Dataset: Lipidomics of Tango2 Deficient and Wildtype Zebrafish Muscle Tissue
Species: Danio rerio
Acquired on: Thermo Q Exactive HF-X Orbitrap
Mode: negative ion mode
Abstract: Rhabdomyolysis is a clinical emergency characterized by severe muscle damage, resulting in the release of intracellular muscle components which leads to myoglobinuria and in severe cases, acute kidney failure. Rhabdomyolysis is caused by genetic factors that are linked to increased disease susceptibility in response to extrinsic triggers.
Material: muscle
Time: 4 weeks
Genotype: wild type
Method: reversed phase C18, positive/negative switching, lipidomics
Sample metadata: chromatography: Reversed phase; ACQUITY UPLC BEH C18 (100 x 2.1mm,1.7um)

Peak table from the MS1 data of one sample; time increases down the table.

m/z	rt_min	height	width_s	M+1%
604.5097	10.52	2.0e6	5	-
1506.0880	10.52	1.9e6	7	75
1516.0758	10.52	1.9e6	5	-
884.5869	10.52	1.5e6	5	-
450.2999	10.52	1.2e6	6	-
745.6127	10.52	1.0e6	13	-
703.5466	10.52	8.9e5	12	-
614.5383	10.54	4.8e6	6	-
1474.0936	10.54	3.3e6	5	80
703.5785	10.54	2.4e6	7	-
897.5904	10.54	2.1e6	8	-
1109.7364	10.54	2.0e6	13	-
1498.0880	10.54	2.0e6	5	-
621.5849	10.54	1.9e6	6	-
303.2330	10.54	1.2e6	6	-
699.4979	10.56	6.1e6	15	40
672.4989	10.56	3.2e6	7	-
1500.1060	10.56	3.0e6	10	83
754.5789	10.56	2.8e6	6	50
1518.0892	10.56	1.4e6	10	-
1462.0931	10.56	8.5e5	6	118
736.5299	10.58	2.5e6	7	-
1569.1104	10.58	1.9e6	19	-
712.5727	10.58	1.8e6	7	-
1535.1304	10.58	1.6e6	6	-
435.0227	10.58	9.1e5	28	-
838.0866	10.58	7.8e5	5	-
796.5510	10.60	6.1e6	7	49
770.5371	10.60	5.5e6	6	48
1547.1245	10.60	2.6e6	14	-
869.6100	10.60	1.7e6	8	-
684.5006	10.60	1.3e6	5	-
1607.1636	10.60	9.5e5	5	-
875.5680	10.62	5.2e6	7	-
1632.1834	10.62	4.1e6	6	81
1658.1998	10.62	4.0e6	5	116
937.5843	10.62	3.5e6	5	-
750.5167	10.62	3.5e6	7	-
1644.1622	10.62	3.1e6	5	133
858.5304	10.62	2.7e6	17	63
1619.1479	10.62	2.2e6	5	-
842.5552	10.62	1.6e6	12	-
1502.1135	10.62	1.2e6	5	-
701.5125	10.64	3.4e6	9	-
826.6005	10.64	2.3e6	5	-
1572.1289	10.64	1.9e6	9	-
1608.1119	10.64	1.9e6	5	-
821.5592	10.64	1.2e6	6	-
1520.1079	10.67	5.6e6	16	80
719.4876	10.67	2.1e6	5	56
886.6020	10.67	1.8e6	6	-
327.2335	10.69	5.2e6	6	-
480.3106	10.69	4.8e6	9	-
255.2334	10.69	4.4e6	10	-
566.5166	10.69	3.1e6	6	-
283.2643	10.69	2.9e6	11	-
1479.1261	10.69	2.3e6	9	-
1628.1798	10.69	1.4e6	7	-
506.3262	10.69	1.2e6	10	-
1614.1734	10.71	6.7e6	8	124
1600.1337	10.71	5.6e6	6	102
1640.1846	10.71	2.9e6	11	96
462.2994	10.71	1.6e6	14	-
218.8590	10.73	6.3e6	29	-
281.2492	10.73	5.6e6	11	20
1579.1490	10.73	4.3e6	11	71
1504.1351	10.73	3.9e6	6	87
1328.0532	10.73	3.9e6	5	-
1488.1039	10.73	1.8e6	15	86
744.9290	10.73	1.5e6	6	-
698.5150	10.75	4.6e6	12	-
804.9989	10.75	2.8e6	9	-
804.1787	10.75	2.5e6	8	-
872.5656	10.75	1.9e6	11	-
788.5859	10.77	6.2e6	6	-
1522.1236	10.77	5.3e6	14	-
728.5629	10.77	4.6e6	5	-
572.4829	10.77	4.5e6	5	34
819.5760	10.77	4.2e6	6	-
1496.1075	10.77	2.6e6	14	124
931.5942	10.77	2.4e6	5	-
1484.1082	10.77	2.1e6	15	-
814.5987	10.79	6.0e6	5	42
1149.7666	10.79	4.2e6	6	-
901.5847	10.79	4.1e6	6	32
828.5771	10.79	3.2e6	12	53
827.6331	10.79	2.9e6	5	-
767.6101	10.79	2.8e6	5	-
754.5785	10.79	2.6e6	5	-
821.5674	10.79	2.2e6	7	-
657.4881	10.79	1.7e6	15	-
1668.2136	10.79	8.8e5	7	-
1544.1303	10.81	4.2e6	6	87
826.6008	10.81	2.6e6	6	-
897.5891	10.81	1.9e6	5	-
824.5458	10.81	1.8e6	9	-
349.2750	10.81	1.7e6	5	-
1620.1178	10.81	1.5e6	5	-
1596.1582	10.83	6.5e6	4	84
1642.2045	10.83	5.0e6	9	102
1622.1414	10.83	4.3e6	7	110
1649.1587	10.83	2.9e6	5	92
862.6029	10.83	2.2e6	9	-
939.6005	10.83	1.4e6	5	-
1648.1571	10.83	1.0e6	7	-
1123.7496	10.85	6.6e6	6	56
1560.1380	10.85	5.8e6	6	99
744.5212	10.85	5.3e6	6	-
847.5831	10.85	2.7e6	6	49
898.5831	10.85	2.6e6	6	-
886.6208	10.85	2.5e6	11	73
822.5669	10.85	2.0e6	7	-
816.5806	10.85	1.9e6	6	-
279.2330	10.85	1.8e6	6	-
830.1509	10.85	1.1e6	6	-
329.2488	10.85	1.1e6	13	-
1621.1272	10.87	2.4e6	5	-
890.6317	10.87	1.7e6	7	-
1526.1195	10.89	6.1e6	9	94
1604.1868	10.89	5.0e6	9	95
1476.1053	10.89	2.8e6	11	101
1558.0891	10.89	1.9e6	7	-
1608.1289	10.89	1.5e6	20	-
765.5641	10.89	1.1e6	9	-
1537.1412	10.91	4.1e6	24	-
303.2334	10.91	3.3e6	6	-
1613.1816	10.91	3.2e6	11	-
846.6045	10.91	3.1e6	7	66
1460.0762	10.91	3.1e6	6	75
859.6240	10.91	2.5e6	18	-
1563.1540	10.91	2.3e6	21	-
1500.1117	10.91	2.0e6	7	54
953.4768	10.91	1.1e6	6	-
630.0446	10.91	1.0e6	37	-
752.5577	10.91	9.8e5	6	-
1638.2042	10.93	3.3e6	7	102
852.6154	10.93	3.1e6	7	-
1589.1714	10.93	2.2e6	13	-
1435.0637	10.93	1.9e6	6	-
845.0769	10.93	1.2e6	9	-
782.5588	10.93	1.0e6	9	-
712.5310	10.95	6.3e6	16	57
1518.1456	10.95	5.3e6	6	-
788.5628	10.95	3.0e6	5	-
1602.1545	10.95	2.4e6	7	125
1498.1189	10.95	1.7e6	12	74
784.5152	10.95	1.7e6	18	-
1628.1731	10.95	1.4e6	6	119
909.5518	10.95	9.9e5	11	-
974.6670	10.97	5.9e6	5	47
749.5118	10.97	4.6e6	27	29
581.5278	10.97	4.6e6	10	22
1654.2051	10.97	4.0e6	5	108
1630.1982	10.97	3.4e6	10	69
808.5647	10.97	2.8e6	5	68
835.5838	10.97	1.6e6	5	-
802.6030	10.97	1.3e6	7	-
269.2488	10.97	1.3e6	15	-
820.5161	10.97	1.3e6	29	-
1163.7821	10.99	4.0e6	7	66
586.4986	10.99	1.5e6	11	-
1600.1694	10.99	1.2e6	17	-
726.5920	10.99	1.1e6	5	-
1560.1385	11.01	4.9e6	6	80
851.5660	11.01	4.4e6	17	55
961.4822	11.01	2.6e6	6	60
464.3155	11.03	5.1e6	7	32
842.5331	11.03	5.1e6	6	61
1588.1637	11.03	4.6e6	12	-
1115.7612	11.03	4.4e6	7	68
1574.1601	11.03	4.3e6	7	92
1581.1039	11.03	4.2e6	5	68
327.2337	11.03	4.1e6	7	26
826.5609	11.03	4.0e6	9	45
1539.1039	11.03	2.9e6	5	-
446.3047	11.03	2.4e6	6	-
1508.1057	11.03	2.2e6	6	88
841.6479	11.03	1.6e6	5	-
745.6115	11.03	1.2e6	22	-
863.6122	11.03	9.4e5	11	-
813.6153	11.05	5.3e6	7	-
686.5149	11.05	5.1e6	13	-
753.5939	11.05	4.9e6	7	31
1543.1618	11.05	3.1e6	9	-
868.6083	11.05	3.1e6	6	-
899.6092	11.05	1.3e6	6	-
559.0364	11.05	9.8e5	17	-
702.5476	11.05	9.3e5	5	-
825.5516	11.05	8.1e5	10	-
1507.0965	11.05	8.1e5	5	-
583.5150	11.05	6.2e5	10	-
728.5620	11.08	6.3e6	6	39
1281.8083	11.08	5.2e6	6	73
1487.0940	11.08	4.5e6	6	44
1121.7726	11.08	2.1e6	13	-
1494.0968	11.08	1.7e6	6	-
1498.1308	11.08	1.1e6	5	-
714.5399	11.08	1.0e6	7	-
1504.1331	11.10	2.8e6	7	68
811.5339	11.10	2.1e6	28	-
